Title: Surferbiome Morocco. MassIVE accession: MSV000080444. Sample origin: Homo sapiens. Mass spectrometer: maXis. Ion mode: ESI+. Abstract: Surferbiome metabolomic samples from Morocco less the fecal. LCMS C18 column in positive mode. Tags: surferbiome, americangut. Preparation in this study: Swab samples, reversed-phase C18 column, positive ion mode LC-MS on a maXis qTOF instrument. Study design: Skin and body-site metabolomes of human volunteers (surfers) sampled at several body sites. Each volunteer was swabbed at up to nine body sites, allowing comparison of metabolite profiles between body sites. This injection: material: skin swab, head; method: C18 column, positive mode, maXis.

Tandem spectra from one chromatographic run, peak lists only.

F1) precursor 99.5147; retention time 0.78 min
78.0019 Th / 40
87.0082 Th / 56
98.0103 Th / 100

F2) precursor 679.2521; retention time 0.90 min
128.0409 Th / 5
135.0508 Th / 4
165.0831 Th / 5
188.0732 Th / 4
207.0299 Th / 4
209.2668 Th / 4
234.9555 Th / 4
245.1023 Th / 5
253.1212 Th / 5
265.0192 Th / 4
274.2957 Th / 4
282.9856 Th / 4
337.1075 Th / 67
337.1817 Th / 5
337.2693 Th / 4
337.7009 Th / 4
338.1124 Th / 10
339.1631 Th / 4
340.3611 Th / 5
350.2267 Th / 4
350.9935 Th / 5
361.0714 Th / 4
364.9116 Th / 5
365.1371 Th / 100
365.1818 Th / 8
366.1428 Th / 22
367.1076 Th / 5
367.1442 Th / 6
367.2107 Th / 4
379.0771 Th / 4
381.0030 Th / 5
399.0720 Th / 4
457.0433 Th / 4
492.1308 Th / 5
551.0937 Th / 6
598.2835 Th / 4

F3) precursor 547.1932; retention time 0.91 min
105.0352 Th / 10
157.0844 Th / 8
173.0518 Th / 8
188.0719 Th / 24
199.0681 Th / 9
205.0982 Th / 21
206.0985 Th / 9
207.0699 Th / 8
231.1692 Th / 10
232.9579 Th / 9
233.0368 Th / 9
233.0798 Th / 24
234.0771 Th / 8
250.0629 Th / 8
251.9272 Th / 8
252.8588 Th / 8
265.0289 Th / 8
267.0586 Th / 8
271.1378 Th / 9
311.2765 Th / 9
323.0895 Th / 10
331.1570 Th / 7
337.1086 Th / 100
338.1128 Th / 33
362.0844 Th / 9
370.1093 Th / 9
380.0762 Th / 9
383.1128 Th / 8
384.9280 Th / 13
385.1542 Th / 7
389.0515 Th / 7
409.0571 Th / 7
413.1317 Th / 9
457.0348 Th / 8
463.0206 Th / 7
495.1959 Th / 9

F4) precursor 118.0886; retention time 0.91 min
74.9804 Th / 23
75.0510 Th / 30
99.0718 Th / 17
100.0794 Th / 33
118.0888 Th / 100

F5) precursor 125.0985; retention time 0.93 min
81.0686 Th / 18
84.9596 Th / 28
97.9956 Th / 28
107.0515 Th / 30
107.0897 Th / 28
109.0993 Th / 22
125.0989 Th / 100

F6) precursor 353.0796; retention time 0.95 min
99.0460 Th / 33
99.0816 Th / 46
114.0946 Th / 41
116.0735 Th / 50
135.0970 Th / 20
149.0627 Th / 28
181.0737 Th / 52
191.0233 Th / 35
193.9217 Th / 50
195.0655 Th / 27
207.0184 Th / 36
207.0670 Th / 41
212.0017 Th / 28
218.1085 Th / 31
223.0772 Th / 53
224.0759 Th / 32
241.0765 Th / 27
252.0345 Th / 9
268.0047 Th / 26
269.1905 Th / 44
278.1577 Th / 44
295.1379 Th / 34
297.1870 Th / 20
303.1829 Th / 39
307.1171 Th / 21
319.1215 Th / 44
333.6904 Th / 30
334.1262 Th / 49
335.1298 Th / 41
336.1386 Th / 34
336.9335 Th / 55
337.1707 Th / 31
344.9938 Th / 37
351.1536 Th / 26
351.2095 Th / 29
353.0808 Th / 100

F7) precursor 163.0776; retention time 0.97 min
105.0365 Th / 96
106.0379 Th / 17
111.0430 Th / 30
123.0433 Th / 23
127.0643 Th / 16
132.0440 Th / 24
137.0751 Th / 7
139.9808 Th / 7
141.0600 Th / 32
145.0589 Th / 22
151.0693 Th / 30
163.0806 Th / 100

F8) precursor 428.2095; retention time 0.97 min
88.1150 Th / 6
114.0941 Th / 100
115.0944 Th / 21
116.0971 Th / 10
116.1550 Th / 3
149.0616 Th / 34
150.0643 Th / 5
183.1042 Th / 5
199.0625 Th / 6
199.1018 Th / 4
205.0982 Th / 4
209.0886 Th / 4
214.0500 Th / 5
225.0768 Th / 4
225.1156 Th / 11
225.8589 Th / 4
226.0770 Th / 7
227.1183 Th / 4
231.2137 Th / 3
233.0429 Th / 4
239.0930 Th / 6
241.1352 Th / 4
243.1767 Th / 5
247.0607 Th / 4
251.1234 Th / 4
314.2612 Th / 3
315.1228 Th / 8
319.1891 Th / 4
328.1111 Th / 4
337.2146 Th / 5
338.1059 Th / 5
348.1096 Th / 6
391.0911 Th / 4
392.1453 Th / 3
393.1497 Th / 5
395.2730 Th / 4

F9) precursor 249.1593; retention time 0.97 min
88.1150 Th / 7
100.9723 Th / 7
101.8551 Th / 11
105.0311 Th / 13
114.0928 Th / 51
115.1003 Th / 10
121.0034 Th / 7
136.0750 Th / 100
136.1017 Th / 8
137.0800 Th / 16
138.0940 Th / 9
154.0882 Th / 7
165.0201 Th / 5
167.0486 Th / 6
167.0718 Th / 7
171.0884 Th / 10
172.1117 Th / 9
177.0995 Th / 5
182.9375 Th / 7
183.0128 Th / 11
186.9953 Th / 5
187.1122 Th / 6
193.0453 Th / 4
202.9460 Th / 9
204.1286 Th / 13
207.0328 Th / 8
213.1117 Th / 4
221.0689 Th / 8
230.1057 Th / 7
230.1480 Th / 3
231.0868 Th / 8
232.0790 Th / 5

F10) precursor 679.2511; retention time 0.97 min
163.0750 Th / 7
165.0845 Th / 5
177.0943 Th / 4
231.0535 Th / 4
235.1628 Th / 4
241.1753 Th / 3
243.0995 Th / 4
254.1184 Th / 3
271.0397 Th / 4
273.0331 Th / 3
336.1897 Th / 6
337.1071 Th / 45
337.1461 Th / 3
337.1781 Th / 4
338.1074 Th / 10
344.1489 Th / 4
345.1785 Th / 3
363.1898 Th / 4
364.0464 Th / 7
364.3082 Th / 4
364.9117 Th / 3
365.0560 Th / 3
365.1381 Th / 100
366.1412 Th / 30
367.1418 Th / 6
368.1191 Th / 4
368.1298 Th / 3
369.1308 Th / 4
369.1960 Th / 4
377.0905 Th / 3
412.9581 Th / 4
453.2945 Th / 3
469.0499 Th / 4
479.3257 Th / 4
597.9580 Th / 4
657.0013 Th / 4

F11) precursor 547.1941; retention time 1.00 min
109.1014 Th / 7
160.9950 Th / 8
170.1303 Th / 7
173.0518 Th / 9
182.9966 Th / 6
188.0766 Th / 18
199.0766 Th / 8
203.0338 Th / 10
205.0981 Th / 24
206.1043 Th / 14
207.1129 Th / 9
215.0866 Th / 6
218.1174 Th / 7
227.0674 Th / 6
232.1789 Th / 7
233.0790 Th / 17
233.1030 Th / 8
234.0758 Th / 9
236.1392 Th / 8
245.0308 Th / 6
268.0503 Th / 8
275.0963 Th / 7
281.0229 Th / 7
319.0293 Th / 6
335.1554 Th / 6
337.1056 Th / 100
338.1102 Th / 6
341.2198 Th / 7
356.1066 Th / 8
356.6920 Th / 7
375.1167 Th / 8
407.1177 Th / 7
408.0688 Th / 7
435.1836 Th / 7
459.0983 Th / 7
518.2295 Th / 6

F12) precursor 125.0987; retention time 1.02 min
79.0570 Th / 16
92.0312 Th / 16
97.0286 Th / 16
97.0639 Th / 21
107.0917 Th / 14
108.0905 Th / 17
110.9801 Th / 17
125.0989 Th / 100

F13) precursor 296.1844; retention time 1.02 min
83.0529 Th / 10
89.0579 Th / 8
103.0784 Th / 9
113.1454 Th / 11
114.0967 Th / 21
115.0968 Th / 9
133.1013 Th / 6
136.0776 Th / 12
145.0517 Th / 8
159.0462 Th / 8
161.0933 Th / 6
164.0918 Th / 6
167.1077 Th / 7
167.1436 Th / 7
179.0012 Th / 8
181.0839 Th / 12
183.1013 Th / 100
183.1338 Th / 12
183.2306 Th / 3
184.1029 Th / 9
195.0638 Th / 8
205.0468 Th / 8
219.0518 Th / 5
232.0486 Th / 6
235.1352 Th / 11
239.2405 Th / 4
241.1042 Th / 6
257.2523 Th / 10
263.2036 Th / 7
268.0242 Th / 9
277.0515 Th / 10
277.1291 Th / 18
277.1805 Th / 7
288.2024 Th / 6
289.1447 Th / 10
296.1872 Th / 8

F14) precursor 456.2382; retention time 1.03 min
96.0813 Th / 17
105.0343 Th / 25
109.1096 Th / 15
114.0931 Th / 100
115.1031 Th / 13
116.0093 Th / 14
117.8988 Th / 11
135.0069 Th / 12
161.0605 Th / 14
162.0788 Th / 13
163.0777 Th / 72
164.0848 Th / 30
167.0665 Th / 14
169.0197 Th / 16
213.0797 Th / 15
223.0950 Th / 15
224.9097 Th / 17
226.0679 Th / 18
229.0605 Th / 16
237.0441 Th / 13
243.0247 Th / 13
251.0980 Th / 18
254.1215 Th / 20
276.9820 Th / 12
283.1360 Th / 19
295.0559 Th / 16
314.3209 Th / 14
320.0524 Th / 19
333.0225 Th / 16
343.1534 Th / 14
345.1525 Th / 11
363.1517 Th / 12
373.1480 Th / 12
388.1677 Th / 13
415.1502 Th / 17
439.1691 Th / 14

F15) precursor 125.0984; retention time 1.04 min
83.0529 Th / 35
84.9613 Th / 44
92.8818 Th / 10
102.9695 Th / 41
107.0849 Th / 31
113.0651 Th / 33
115.0500 Th / 53
125.0989 Th / 100

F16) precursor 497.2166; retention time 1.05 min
145.0541 Th / 6
150.0755 Th / 9
167.0769 Th / 7
185.0838 Th / 6
187.9342 Th / 8
191.1049 Th / 8
199.0653 Th / 6
204.0092 Th / 5
205.1038 Th / 5
237.1146 Th / 6
239.1329 Th / 8
243.1023 Th / 10
245.0743 Th / 9
270.0980 Th / 5
272.1207 Th / 6
273.1053 Th / 6
295.0492 Th / 5
299.2501 Th / 6
309.0640 Th / 5
317.1184 Th / 5
337.1071 Th / 100
337.1529 Th / 7
337.1798 Th / 7
338.1097 Th / 21
338.1570 Th / 6
339.0824 Th / 6
339.1211 Th / 5
349.0819 Th / 4
365.1432 Th / 17
366.1391 Th / 5
385.1230 Th / 5
398.0640 Th / 5
405.0867 Th / 5
447.1197 Th / 6
448.0996 Th / 7
449.1648 Th / 5

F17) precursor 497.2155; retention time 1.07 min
149.0605 Th / 5
163.0725 Th / 9
165.0636 Th / 5
167.0000 Th / 4
167.0693 Th / 18
173.8845 Th / 6
175.0318 Th / 5
181.0872 Th / 6
183.1017 Th / 4
188.0734 Th / 5
217.1118 Th / 5
223.0389 Th / 7
228.9164 Th / 6
254.0679 Th / 6
267.1206 Th / 5
311.1155 Th / 6
330.1273 Th / 6
336.2467 Th / 6
336.7624 Th / 5
337.1064 Th / 100
337.1686 Th / 5
337.8284 Th / 5
338.1070 Th / 17
338.1573 Th / 5
339.1075 Th / 5
340.2624 Th / 5
352.1940 Th / 6
353.1198 Th / 5
354.0804 Th / 5
354.9937 Th / 4
365.1469 Th / 14
381.2091 Th / 4
387.1702 Th / 7
451.1306 Th / 5
460.2280 Th / 4
495.2141 Th / 5

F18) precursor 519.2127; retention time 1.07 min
79.9130 Th / 11
91.0538 Th / 13
95.0128 Th / 14
121.8490 Th / 9
134.0687 Th / 11
144.0934 Th / 11
149.0605 Th / 10
150.0693 Th / 12
159.0890 Th / 10
181.0551 Th / 12
187.0281 Th / 14
188.0732 Th / 100
189.0800 Th / 12
199.0655 Th / 12
205.0979 Th / 82
206.1005 Th / 12
218.0853 Th / 12
232.0549 Th / 11
233.0977 Th / 11
255.0892 Th / 12
263.0912 Th / 10
277.2934 Th / 11
297.0468 Th / 10
301.1343 Th / 10
308.9944 Th / 10
337.1058 Th / 23
338.1126 Th / 17
365.1158 Th / 10
387.1624 Th / 12
389.0381 Th / 9
391.0757 Th / 11
404.1594 Th / 10
407.1982 Th / 9
417.0727 Th / 12
471.1103 Th / 11
498.4840 Th / 12

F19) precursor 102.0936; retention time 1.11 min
79.0210 Th / 28
84.9624 Th / 14
85.0321 Th / 25
88.0243 Th / 51
97.0288 Th / 7
100.0338 Th / 14
102.0929 Th / 100

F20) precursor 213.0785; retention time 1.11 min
95.0904 Th / 19
105.0354 Th / 51
107.0496 Th / 39
109.0767 Th / 34
110.0337 Th / 30
114.0927 Th / 43
123.0743 Th / 9
124.0753 Th / 13
125.0631 Th / 36
125.0952 Th / 33
125.8797 Th / 38
126.9883 Th / 25
133.0993 Th / 33
147.9487 Th / 29
149.0606 Th / 48
150.0644 Th / 100
151.0420 Th / 35
153.0525 Th / 36
154.0772 Th / 33
162.9965 Th / 39
166.0868 Th / 45
167.0797 Th / 8
169.0849 Th / 45
177.0548 Th / 43
177.0919 Th / 21
190.0606 Th / 52
190.9907 Th / 25
195.0670 Th / 36
195.1093 Th / 33
196.1679 Th / 45

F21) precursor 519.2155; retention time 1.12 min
85.9529 Th / 9
129.9692 Th / 8
142.9528 Th / 8
143.1050 Th / 10
146.0654 Th / 9
147.9559 Th / 11
149.0751 Th / 9
163.0752 Th / 12
169.0821 Th / 12
170.0554 Th / 8
188.0326 Th / 11
188.0723 Th / 100
189.0780 Th / 10
195.0614 Th / 8
199.0628 Th / 9
205.0988 Th / 63
206.0999 Th / 13
211.1029 Th / 11
255.0195 Th / 8
263.0978 Th / 9
303.1004 Th / 12
324.1199 Th / 9
329.1638 Th / 8
331.1395 Th / 11
335.1049 Th / 8
337.1051 Th / 13
338.1137 Th / 8
359.0766 Th / 7
361.1778 Th / 8
362.0169 Th / 8
389.0972 Th / 10
405.2074 Th / 7
406.2845 Th / 10
481.2824 Th / 10
504.3018 Th / 13
516.3134 Th / 9

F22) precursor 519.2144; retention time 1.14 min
114.0609 Th / 9
163.0829 Th / 16
183.0346 Th / 12
188.0735 Th / 100
188.1254 Th / 11
189.0098 Th / 10
189.0781 Th / 18
199.0573 Th / 10
199.1050 Th / 12
205.1001 Th / 85
206.0419 Th / 11
206.1032 Th / 33
206.1246 Th / 13
207.1075 Th / 11
245.0762 Th / 21
253.0364 Th / 11
271.0304 Th / 10
278.0887 Th / 10
285.0733 Th / 9
289.0372 Th / 9
291.0209 Th / 10
307.9928 Th / 9
313.1070 Th / 12
322.9044 Th / 13
334.9814 Th / 9
338.1029 Th / 13
341.0920 Th / 9
342.1537 Th / 12
346.2140 Th / 9
360.0832 Th / 10
379.9918 Th / 11
405.0195 Th / 11
407.1786 Th / 9
419.1624 Th / 11
421.1385 Th / 10
482.2949 Th / 10

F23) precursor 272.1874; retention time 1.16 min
105.0373 Th / 76
107.0885 Th / 31
109.0267 Th / 34
111.0472 Th / 40
114.0942 Th / 100
114.1138 Th / 32
114.8753 Th / 8
114.8987 Th / 16
116.0736 Th / 12
143.1072 Th / 33
150.0620 Th / 12
157.0815 Th / 29
157.1020 Th / 41
157.2067 Th / 10
167.1027 Th / 25
183.1393 Th / 36
188.8620 Th / 4
194.9613 Th / 32
200.0736 Th / 35
203.0481 Th / 36
209.1088 Th / 18
215.0896 Th / 19
225.0114 Th / 34
225.2201 Th / 24
237.1546 Th / 26
249.0112 Th / 38
252.0473 Th / 37
253.0873 Th / 28
253.2226 Th / 27
270.3138 Th / 13

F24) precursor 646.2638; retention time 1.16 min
144.9609 Th / 11
149.0614 Th / 100
150.0634 Th / 16
169.1259 Th / 8
170.0656 Th / 6
205.0926 Th / 7
230.0275 Th / 8
239.1239 Th / 11
279.1335 Th / 7
291.0681 Th / 10
313.2016 Th / 8
315.1230 Th / 49
316.1351 Th / 8
317.1328 Th / 6
331.1441 Th / 18
332.1492 Th / 12
332.2180 Th / 11
333.1550 Th / 7
333.2115 Th / 8
334.0871 Th / 8
337.1114 Th / 49
364.0277 Th / 6
366.9348 Th / 11
369.0549 Th / 9
371.0778 Th / 8
383.9769 Th / 7
388.1133 Th / 6
428.1835 Th / 7
434.0774 Th / 8
485.1623 Th / 7
487.1258 Th / 7
505.1588 Th / 7
526.1472 Th / 8
582.9993 Th / 7
610.2408 Th / 10
626.1249 Th / 7

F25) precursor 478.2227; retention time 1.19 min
119.0565 Th / 15
133.0533 Th / 10
165.0865 Th / 15
166.0969 Th / 12
170.0578 Th / 10
179.0759 Th / 15
180.9829 Th / 9
186.0506 Th / 14
198.0487 Th / 10
211.0651 Th / 10
219.1080 Th / 9
243.1552 Th / 14
253.0076 Th / 13
291.1969 Th / 10
292.9804 Th / 12
307.2253 Th / 12
320.1097 Th / 9
331.1573 Th / 12
337.1085 Th / 18
338.7350 Th / 10
347.0351 Th / 10
347.1906 Th / 9
348.1209 Th / 16
363.0422 Th / 12
365.1366 Th / 100
365.1974 Th / 24
366.1405 Th / 25
367.2928 Th / 15
370.1096 Th / 10
376.2034 Th / 8
383.1597 Th / 10
393.7374 Th / 9
411.0902 Th / 10
445.1509 Th / 9
457.1584 Th / 13
476.1760 Th / 11

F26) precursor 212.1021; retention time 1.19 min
84.9642 Th / 13
101.0583 Th / 11
105.0368 Th / 83
106.0387 Th / 18
107.0824 Th / 11
112.9003 Th / 10
114.0926 Th / 15
125.1047 Th / 10
133.0854 Th / 12
137.0961 Th / 10
148.8930 Th / 12
149.0289 Th / 14
149.0617 Th / 100
149.0944 Th / 9
150.0693 Th / 18
151.0815 Th / 3
153.0548 Th / 9
169.1336 Th / 15
177.0917 Th / 9
183.1527 Th / 13
193.1338 Th / 11
195.1348 Th / 13
198.0515 Th / 12

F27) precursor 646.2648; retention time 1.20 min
105.0373 Th / 8
149.0620 Th / 100
150.0667 Th / 14
182.0542 Th / 9
217.0649 Th / 9
221.0788 Th / 7
223.9988 Th / 8
241.1447 Th / 7
246.0652 Th / 8
267.0719 Th / 8
283.0360 Th / 8
314.9984 Th / 9
315.1225 Th / 39
315.1615 Th / 13
316.1335 Th / 16
332.1522 Th / 16
333.1608 Th / 13
333.2043 Th / 7
335.1833 Th / 9
337.1063 Th / 56
360.8678 Th / 9
377.1294 Th / 8
391.9764 Th / 7
411.1226 Th / 9
413.1039 Th / 8
442.1031 Th / 8
454.1163 Th / 7
456.5382 Th / 11
466.0930 Th / 7
485.1273 Th / 7
485.1667 Th / 8
488.0959 Th / 10
490.2590 Th / 8
497.1047 Th / 8
501.1682 Th / 7
612.1181 Th / 9

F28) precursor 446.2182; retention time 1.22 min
81.0705 Th / 21
86.0985 Th / 20
132.1065 Th / 100
133.1083 Th / 21
163.1182 Th / 15
169.0846 Th / 18
187.0226 Th / 19
188.0718 Th / 28
189.0752 Th / 17
197.0792 Th / 21
206.1073 Th / 17
209.0859 Th / 19
212.7928 Th / 23
217.0766 Th / 15
219.0551 Th / 17
233.0795 Th / 29
245.0777 Th / 20
253.0456 Th / 20
263.1073 Th / 22
284.0771 Th / 18
285.0730 Th / 15
288.0914 Th / 23
307.0269 Th / 17
324.1161 Th / 20
329.1312 Th / 23
331.1719 Th / 20
333.1753 Th / 22
334.2029 Th / 16
335.1011 Th / 14
337.1033 Th / 16
343.0254 Th / 22
378.0023 Th / 16
390.9813 Th / 18
403.6721 Th / 23
419.7197 Th / 23
422.9430 Th / 20

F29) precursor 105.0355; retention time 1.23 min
104.1083 Th / 36
105.0373 Th / 100
105.0739 Th / 39

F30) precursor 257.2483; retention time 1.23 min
85.1016 Th / 63
87.0787 Th / 59
99.0777 Th / 49
103.0820 Th / 52
105.0327 Th / 79
112.0549 Th / 80
113.1327 Th / 55
114.1053 Th / 71
123.1170 Th / 49
125.0579 Th / 71
138.8893 Th / 65
163.0789 Th / 76
167.0641 Th / 76
174.1361 Th / 65
175.9797 Th / 60
177.0943 Th / 83
177.1313 Th / 60
178.1168 Th / 52
196.0034 Th / 67
198.0519 Th / 53
203.0649 Th / 48
203.1783 Th / 65
205.0555 Th / 90
215.0224 Th / 65
216.0520 Th / 61
234.0706 Th / 64
238.2240 Th / 56
239.0930 Th / 52
239.1520 Th / 100
240.1454 Th / 70
240.2008 Th / 62
246.0650 Th / 95
248.8040 Th / 51
250.0881 Th / 52
254.2420 Th / 57
257.2504 Th / 78

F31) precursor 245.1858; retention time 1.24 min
86.0965 Th / 26
105.0332 Th / 27
114.0899 Th / 100
116.9855 Th / 26
120.0846 Th / 15
132.1039 Th / 28
133.0280 Th / 10
133.1013 Th / 12
145.0158 Th / 29
146.1190 Th / 25
152.0481 Th / 33
155.1423 Th / 15
160.0909 Th / 25
168.1088 Th / 29
170.0525 Th / 19
175.0632 Th / 18
181.0630 Th / 25
183.0800 Th / 28
183.1042 Th / 26
183.1741 Th / 13
188.0766 Th / 26
190.1316 Th / 19
191.1443 Th / 17
209.1267 Th / 26
209.1576 Th / 24
211.0708 Th / 20
212.1609 Th / 11
216.0555 Th / 20
217.0530 Th / 15
217.0746 Th / 44
219.0019 Th / 17
226.1098 Th / 23
227.1392 Th / 22
227.2052 Th / 18
229.1238 Th / 18
229.1569 Th / 30

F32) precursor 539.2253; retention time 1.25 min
125.0958 Th / 14
149.0614 Th / 17
155.1770 Th / 16
160.9926 Th / 12
163.0827 Th / 13
167.9363 Th / 16
182.0783 Th / 12
187.0280 Th / 13
209.1203 Th / 15
216.0235 Th / 10
223.0982 Th / 11
225.1127 Th / 25
243.0250 Th / 12
272.1078 Th / 12
284.0870 Th / 12
291.1291 Th / 11
305.0725 Th / 11
311.1330 Th / 12
315.1183 Th / 17
335.9968 Th / 11
337.1065 Th / 100
338.1096 Th / 27
353.0702 Th / 15
365.1409 Th / 33
367.1899 Th / 11
375.1478 Th / 12
383.1248 Th / 16
423.0492 Th / 12
423.2409 Th / 14
426.7163 Th / 14
428.1032 Th / 10
429.1136 Th / 12
467.3426 Th / 11
475.1356 Th / 11
498.1955 Th / 10
511.5633 Th / 10

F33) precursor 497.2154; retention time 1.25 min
86.9323 Th / 14
105.0373 Th / 14
165.0712 Th / 13
171.0313 Th / 14
181.0818 Th / 10
185.0863 Th / 34
187.1368 Th / 9
214.2159 Th / 10
229.0758 Th / 9
253.1214 Th / 12
261.1376 Th / 9
270.9973 Th / 9
285.0695 Th / 9
289.1484 Th / 10
291.1020 Th / 7
293.1745 Th / 9
293.8624 Th / 12
298.1304 Th / 9
311.2628 Th / 7
325.2049 Th / 10
329.1311 Th / 7
337.1061 Th / 100
337.2258 Th / 9
338.1115 Th / 16
339.1559 Th / 9
366.1584 Th / 11
373.1484 Th / 11
374.0321 Th / 9
385.1272 Th / 12
398.1833 Th / 7
403.7678 Th / 7
417.3081 Th / 8
436.2045 Th / 10
472.2715 Th / 8
483.2857 Th / 11
495.3025 Th / 8

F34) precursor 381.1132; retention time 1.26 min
153.0524 Th / 39
163.0674 Th / 56
178.9695 Th / 46
179.0014 Th / 58
181.0872 Th / 36
183.1016 Th / 45
188.0734 Th / 47
208.0868 Th / 61
211.0921 Th / 46
211.9671 Th / 45
223.1001 Th / 60
224.1267 Th / 49
231.0295 Th / 55
231.0567 Th / 41
239.0471 Th / 41
249.1461 Th / 41
255.0034 Th / 51
265.1425 Th / 52
266.0657 Th / 46
267.1270 Th / 39
267.1591 Th / 72
268.0570 Th / 45
268.1351 Th / 43
277.9856 Th / 42
297.0982 Th / 47
323.0791 Th / 61
325.3053 Th / 41
334.1629 Th / 36
335.2211 Th / 45
345.9214 Th / 41
356.2081 Th / 41
360.6827 Th / 44
363.3150 Th / 61
365.2993 Th / 40
367.2705 Th / 37
381.1173 Th / 100

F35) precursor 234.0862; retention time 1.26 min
105.0719 Th / 53
109.0309 Th / 44
110.0566 Th / 31
158.9361 Th / 44
167.8848 Th / 48
173.0833 Th / 30
179.0014 Th / 62
187.0280 Th / 59
190.1399 Th / 42
193.1586 Th / 31
199.0935 Th / 61
200.2508 Th / 9
205.1097 Th / 35
208.0352 Th / 50
216.0527 Th / 39
217.1059 Th / 41
234.0858 Th / 100

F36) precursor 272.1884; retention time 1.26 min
81.0382 Th / 23
103.0785 Th / 33
105.0353 Th / 29
107.0865 Th / 28
109.1015 Th / 25
114.0923 Th / 100
123.0830 Th / 22
133.8685 Th / 22
139.0839 Th / 23
149.0629 Th / 32
157.0796 Th / 29
158.0877 Th / 22
169.0251 Th / 23
169.0897 Th / 24
183.0290 Th / 18
184.9109 Th / 16
191.1499 Th / 26
193.0233 Th / 31
196.1761 Th / 30
197.0206 Th / 16
213.0248 Th / 26
213.1263 Th / 25
215.0925 Th / 24
217.1996 Th / 23
221.1163 Th / 28
229.0397 Th / 32
229.0818 Th / 17
229.9973 Th / 26
231.0355 Th / 45
242.0994 Th / 28
253.1119 Th / 18
253.1414 Th / 23
254.1218 Th / 21
257.1346 Th / 43
257.9704 Th / 20
267.0523 Th / 24

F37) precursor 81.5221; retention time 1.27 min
79.0199 Th / 100

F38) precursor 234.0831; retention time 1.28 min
95.0651 Th / 47
105.0373 Th / 48
116.8373 Th / 36
123.0477 Th / 67
163.0674 Th / 70
163.1106 Th / 63
171.1223 Th / 52
181.1193 Th / 31
198.0431 Th / 70
198.0907 Th / 63
199.0150 Th / 34
199.0991 Th / 14
209.9519 Th / 33
213.0479 Th / 59
215.0954 Th / 49
220.9242 Th / 76
221.0749 Th / 22
234.0808 Th / 100

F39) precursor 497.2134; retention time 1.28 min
118.0911 Th / 7
137.0588 Th / 7
183.1070 Th / 10
185.0775 Th / 18
186.0832 Th / 12
186.1130 Th / 9
205.0470 Th / 10
217.0824 Th / 12
217.9766 Th / 10
222.0395 Th / 8
251.0321 Th / 12
269.0309 Th / 9
274.0853 Th / 7
275.0965 Th / 11
296.0506 Th / 8
299.1471 Th / 6
306.1114 Th / 7
319.2247 Th / 9
330.0549 Th / 6
335.8838 Th / 7
337.1066 Th / 100
337.2846 Th / 6
338.1075 Th / 33
339.0461 Th / 9
339.1136 Th / 9
339.3206 Th / 8
342.0687 Th / 9
347.1388 Th / 11
350.1377 Th / 8
363.1710 Th / 6
364.0466 Th / 10
365.1397 Th / 12
373.1215 Th / 12
382.0671 Th / 9
433.1088 Th / 6
478.1560 Th / 7

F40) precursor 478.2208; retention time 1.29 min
132.1069 Th / 29
133.1175 Th / 34
167.1130 Th / 30
177.0679 Th / 40
181.0547 Th / 30
205.0442 Th / 27
207.1445 Th / 35
212.0481 Th / 35
216.0995 Th / 26
225.1068 Th / 26
226.0860 Th / 23
240.0839 Th / 27
247.0639 Th / 29
248.2401 Th / 20
254.9907 Th / 26
255.0891 Th / 28
268.0863 Th / 36
273.0792 Th / 24
276.1294 Th / 27
279.1866 Th / 30
279.2331 Th / 31
287.0497 Th / 37
296.1567 Th / 30
317.0867 Th / 27
323.1148 Th / 27
337.1089 Th / 21
338.1133 Th / 33
364.1187 Th / 23
365.1366 Th / 100
366.1411 Th / 21
367.1556 Th / 35
383.0936 Th / 23
414.2196 Th / 23
431.2409 Th / 25
457.7153 Th / 35
461.2007 Th / 20
